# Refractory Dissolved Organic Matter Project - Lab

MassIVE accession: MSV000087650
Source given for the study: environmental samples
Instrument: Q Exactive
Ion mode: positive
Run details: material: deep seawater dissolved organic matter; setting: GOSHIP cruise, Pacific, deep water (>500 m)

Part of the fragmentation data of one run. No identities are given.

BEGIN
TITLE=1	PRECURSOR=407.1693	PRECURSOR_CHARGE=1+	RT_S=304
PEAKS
[283.133, 110],[301.143, 124],[315.160, 99],
[329.139, 159],[343.155, 208],[347.152, 141],
[361.166, 143],[371.151, 118],[389.159, 219],
[407.172, 1000]
END

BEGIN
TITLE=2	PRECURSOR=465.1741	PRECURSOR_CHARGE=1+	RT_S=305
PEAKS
[341.138, 50],[345.133, 49],[359.148, 56],
[387.146, 54],[401.165, 50],[403.172, 49],
[433.153, 74],[447.161, 92],[447.218, 59],
[465.177, 1000]
END

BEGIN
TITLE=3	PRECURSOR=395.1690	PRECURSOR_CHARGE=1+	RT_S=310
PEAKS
[289.143, 194],[299.127, 209],[317.137, 262],
[331.154, 320],[349.168, 203],[355.159, 292],
[359.149, 202],[377.162, 304],[381.140, 193],
[395.173, 1000]
END

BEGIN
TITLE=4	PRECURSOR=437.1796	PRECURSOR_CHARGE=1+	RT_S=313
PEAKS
[313.116, 632],[313.146, 666],[331.156, 684],
[341.141, 898],[355.158, 639],[359.152, 781],
[373.168, 720],[377.166, 673],[393.151, 654],
[419.172, 1000]
END

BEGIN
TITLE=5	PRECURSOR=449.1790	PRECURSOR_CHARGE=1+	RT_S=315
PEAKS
[325.145, 525],[339.160, 545],[343.155, 647],
[357.172, 524],[371.151, 697],[385.166, 846],
[389.161, 583],[403.177, 635],[405.149, 556],
[431.171, 1000]
END

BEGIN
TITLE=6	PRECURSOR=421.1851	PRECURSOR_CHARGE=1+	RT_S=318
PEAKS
[297.148, 601],[315.124, 639],[339.160, 670],
[343.124, 610],[343.150, 777],[357.135, 653],
[357.171, 935],[375.186, 600],[403.130, 773],
[403.178, 1000]
END

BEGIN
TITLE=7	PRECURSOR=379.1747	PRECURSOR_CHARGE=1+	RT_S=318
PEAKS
[273.109, 160],[273.147, 162],[301.145, 208],
[315.160, 273],[333.135, 185],[333.172, 233],
[343.155, 189],[361.132, 220],[361.162, 328],
[379.171, 1000]
END

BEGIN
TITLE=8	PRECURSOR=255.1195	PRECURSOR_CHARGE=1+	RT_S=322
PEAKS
[195.116, 396],[199.111, 373],[209.096, 378],
[209.132, 593],[213.091, 521],[213.127, 449],
[227.070, 326],[227.106, 1000],[227.143, 689],
[237.127, 469]
END

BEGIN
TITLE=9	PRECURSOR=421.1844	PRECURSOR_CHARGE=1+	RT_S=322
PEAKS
[114.091, 896],[343.155, 789],[357.171, 866],
[361.125, 560],[361.164, 570],[375.140, 647],
[375.181, 574],[385.167, 631],[403.129, 644],
[403.178, 1000]
END

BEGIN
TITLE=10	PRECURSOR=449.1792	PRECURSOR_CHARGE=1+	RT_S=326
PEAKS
[325.144, 57],[343.157, 60],[353.140, 56],
[371.147, 66],[385.166, 79],[389.163, 62],
[403.178, 88],[417.156, 55],[431.168, 103],
[449.185, 1000]
END

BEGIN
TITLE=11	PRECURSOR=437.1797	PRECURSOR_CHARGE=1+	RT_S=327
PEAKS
[299.128, 643],[313.144, 837],[331.156, 731],
[341.140, 736],[359.152, 861],[373.166, 828],
[387.145, 553],[391.180, 843],[405.157, 563],
[419.170, 1000]
END

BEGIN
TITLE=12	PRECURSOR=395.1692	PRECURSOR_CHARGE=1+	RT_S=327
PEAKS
[271.132, 200],[289.143, 192],[299.128, 220],
[317.139, 264],[331.153, 278],[335.153, 169],
[349.171, 166],[359.148, 209],[377.158, 275],
[395.171, 1000]
END
